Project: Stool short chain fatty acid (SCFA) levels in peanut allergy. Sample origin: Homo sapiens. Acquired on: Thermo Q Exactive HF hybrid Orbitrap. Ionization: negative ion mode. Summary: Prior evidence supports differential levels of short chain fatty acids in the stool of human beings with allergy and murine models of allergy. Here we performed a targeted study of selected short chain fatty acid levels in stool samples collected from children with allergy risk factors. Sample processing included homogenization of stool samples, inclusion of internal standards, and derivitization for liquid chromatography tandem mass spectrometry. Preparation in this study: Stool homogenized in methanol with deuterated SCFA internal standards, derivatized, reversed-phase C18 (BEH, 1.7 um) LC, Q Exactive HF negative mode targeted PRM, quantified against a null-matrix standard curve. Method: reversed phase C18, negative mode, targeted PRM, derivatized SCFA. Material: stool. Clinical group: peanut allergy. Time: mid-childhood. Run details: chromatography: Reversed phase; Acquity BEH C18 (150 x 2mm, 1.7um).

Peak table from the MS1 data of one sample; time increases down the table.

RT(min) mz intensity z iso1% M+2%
10.45 218.9337 8.5e3 - - -
10.45 342.9471 6.9e3 - - -
10.46 385.1688 2.5e4 - - -
10.46 257.1391 9.7e3 - - -
10.46 397.1157 8.3e3 - - -
10.46 234.1575 7.1e3 - - -
10.46 352.9117 6.5e3 - - -
10.46 221.0813 1.5e4 - - -
10.46 447.1267 1.0e4 - - -
10.46 329.0885 9.9e3 - - -
10.47 432.8648 8.2e3 - - -
10.47 266.9942 7.6e3 - - -
10.47 174.0010 7.1e3 - - -
10.48 287.2225 1.2e4 - - -
10.48 223.9014 8.4e3 - - -
10.48 325.0778 1.9e4 - - -
10.48 299.1283 1.5e4 - - -
10.48 180.9287 8.4e3 - - -
10.48 310.8617 8.4e3 - - -
10.48 365.8886 6.8e3 - - -
10.49 323.1498 1.0e4 - - -
10.49 203.0555 7.4e3 - - -
10.50 337.1841 7.2e3 - - -
10.50 388.8780 7.1e3 - - -
10.50 359.1708 2.1e4 1 24 -
10.50 174.9960 1.5e4 - - -
10.50 461.1226 1.4e4 - - -
10.50 349.1652 8.9e3 - - -
10.50 224.8824 8.8e3 - - -
10.50 257.1755 7.7e3 - - -
10.50 254.9053 6.8e3 - - -
10.51 383.1062 9.3e3 - - -
10.51 219.8447 7.0e3 - - -
10.51 455.1057 6.9e3 - - -
10.52 329.2328 7.1e3 - - -
10.52 463.1385 6.6e3 - - -
10.52 196.9430 6.3e3 - - -
10.53 235.9899 8.1e3 - - -
10.53 314.1677 7.1e3 - - -
10.53 244.9849 6.3e3 - - -
10.53 267.1058 1.2e4 - - -
10.53 370.1408 9.3e3 - - -
10.53 315.8329 8.7e3 - - -
10.53 363.8691 8.5e3 - - -
10.53 369.9052 6.6e3 - - -
10.54 443.1055 2.6e4 - - -
10.54 196.9460 1.2e4 - - -
10.54 181.0152 9.2e3 - - -
10.54 388.8909 7.7e3 - - -
10.54 288.9142 6.2e3 - - -
10.54 439.0937 1.9e4 - - -
10.54 215.1646 1.4e4 - - -
10.54 394.1383 1.1e4 - - -
10.54 279.1057 7.2e3 - - -
10.54 399.1374 6.6e3 - - -
10.54 343.1853 6.5e3 - - -
10.55 398.1251 1.7e4 - - -
10.55 360.8575 7.5e3 - - -
10.55 453.0654 7.3e3 - - -
10.55 369.1737 1.6e4 - - -
10.55 297.0623 1.2e4 - - -
10.55 413.0729 1.1e4 - - -
10.55 457.1840 8.1e3 - - -
10.55 215.0918 7.5e3 - - -
10.55 476.0806 7.1e3 - - -
10.55 187.8727 6.8e3 - - -
10.55 445.1131 6.6e3 - - -
10.55 325.9006 6.4e3 - - -
10.56 450.1259 1.2e4 - - -
10.56 180.9290 8.4e3 - - -
10.56 159.9808 7.2e3 - - -
10.56 259.1912 7.7e3 - - -
10.57 325.0804 2.4e4 - - -
10.57 423.1610 8.4e3 - - -
10.58 369.1564 2.0e4 - - -
10.58 309.8563 6.4e3 - - -
10.59 270.0883 1.2e4 - - -
10.59 413.0587 8.2e3 - - -
10.59 435.1710 8.1e3 - - -
10.60 351.1235 2.3e4 - - -
10.60 453.2856 1.4e4 - - -
10.60 305.1182 1.3e4 - - -
10.60 219.9494 7.2e3 - - -
10.61 419.0756 1.8e4 - - -
10.61 290.1971 1.6e4 - - -
10.61 327.2172 7.4e3 - - -
10.61 297.2438 1.0e4 - - -
10.61 263.8892 7.3e3 - - -
10.61 496.3206 1.2e4 - - -
10.61 315.0576 1.2e4 - - -
10.61 297.0633 8.9e3 - - -
10.61 368.0782 8.9e3 - - -
10.61 203.0556 6.7e3 - - -
10.62 397.2228 2.4e4 1 30 -
10.62 356.9236 7.7e3 - - -
10.62 257.1391 7.6e3 - - -
10.62 487.0631 6.8e3 - - -
10.62 235.9905 6.6e3 - - -
10.62 341.0593 1.6e4 - - -
10.62 297.0468 1.4e4 - - -
10.62 382.8610 8.3e3 - - -
10.62 339.1268 7.3e3 - - -
10.63 199.0967 7.5e3 - - -
10.63 279.1058 7.1e3 - - -
10.64 339.1809 2.5e4 - - -
10.64 352.0913 2.2e4 - - -
10.64 215.0091 1.7e4 - - -
10.64 312.1355 1.6e4 - - -
10.64 329.2329 1.1e4 - - -
10.64 287.2225 1.1e4 - - -
10.64 439.0904 9.5e3 - - -
10.64 178.8143 9.0e3 - - -
10.64 330.1091 8.4e3 - - -
10.64 283.1549 1.3e4 - - -
10.65 379.1195 1.0e4 - - -
10.65 398.1223 7.0e3 - - -
10.65 244.9850 6.5e3 - - -
10.65 262.1194 2.5e4 - - -
10.65 409.1320 1.1e4 - - -
10.65 478.1488 7.8e3 - - -
10.65 342.8725 6.7e3 - - -
10.65 286.9079 6.4e3 - - -
10.66 265.1806 3.1e4 1 22 -
10.66 443.1023 1.8e4 - - -
10.66 224.9208 8.4e3 - - -
10.66 341.1954 7.7e3 - - -
10.66 297.1165 7.2e3 - - -
10.66 259.8159 6.2e3 - - -
10.66 377.1579 2.8e4 1 21 -
10.66 325.0790 2.5e4 1 22 -
10.66 445.1434 1.1e4 - - -
10.66 331.1547 9.8e3 - - -
10.66 305.9173 7.9e3 - - -
10.66 336.8557 7.8e3 - - -
10.66 223.9014 7.1e3 - - -
10.66 411.1647 6.8e3 - - -
10.66 320.8708 6.8e3 - - -
10.66 248.9090 6.3e3 - - -
10.66 345.1471 8.3e3 - - -
10.66 337.1842 6.5e3 - - -
10.67 425.1251 7.4e3 - - -
10.67 235.8612 7.4e3 - - -
10.67 185.0810 7.3e3 - - -
10.68 185.0058 9.0e3 - - -
10.68 342.9472 6.6e3 - - -
10.68 456.1453 1.0e4 - - -
10.68 473.1145 6.3e3 - - -
10.69 225.1490 1.4e4 - - -
10.69 174.9137 1.4e4 - - -
10.69 279.0846 7.5e3 - - -
10.70 203.0556 7.3e3 - - -
10.70 272.8986 7.3e3 - - -
10.70 454.1478 6.7e3 - - -
10.70 385.9386 6.4e3 - - -
10.71 357.1551 1.7e4 - - -
10.71 208.0720 3.1e4 - - -
10.71 255.1507 1.8e4 - - -
10.71 477.1537 1.6e4 - - -
10.71 162.9114 8.1e3 - - -
10.71 343.1746 2.4e4 - - -
10.71 335.1471 1.3e4 - - -
10.71 453.1270 1.0e4 - - -
10.72 410.1697 1.1e4 - - -
10.72 388.8909 8.3e3 - - -
10.72 287.2225 1.1e4 - - -
10.73 381.1349 1.6e4 - - -
10.73 343.1853 8.6e3 - - -
10.73 185.1173 8.2e3 - - -
10.73 390.9011 6.4e3 - - -
10.73 228.9597 6.3e3 - - -
10.73 296.1248 1.4e4 - - -
10.74 318.1067 1.4e4 - - -
10.74 215.1646 1.3e4 - - -
10.74 251.1164 1.3e4 - - -
10.74 345.2066 1.1e4 - - -
10.74 338.1971 9.2e3 - - -
10.74 347.0100 8.3e3 - - -
10.74 370.1408 8.3e3 - - -
10.74 320.9035 7.3e3 - - -
10.75 329.2328 6.6e3 - - -
10.75 283.1370 6.3e3 - - -
10.76 315.1808 9.5e3 - - -
10.76 421.1721 7.5e3 - - -
10.76 325.2866 2.6e4 - - -
10.76 174.9956 1.4e4 - - -
10.76 181.0156 8.6e3 - - -
10.76 365.8887 7.3e3 - - -
10.76 235.9896 7.2e3 - - -
10.77 309.8561 6.8e3 - - -
10.77 425.1614 1.3e4 - - -
10.77 248.9091 6.5e3 - - -
10.78 218.9337 6.9e3 - - -
10.78 399.1374 9.2e3 - - -
10.78 372.1389 8.8e3 - - -
10.78 241.8820 7.2e3 - - -
10.79 325.0817 2.1e4 - - -
10.79 389.1293 7.2e3 - - -
10.79 366.8744 7.1e3 - - -
10.79 299.1596 2.9e4 - - -
10.79 323.1499 2.4e4 1 23 -
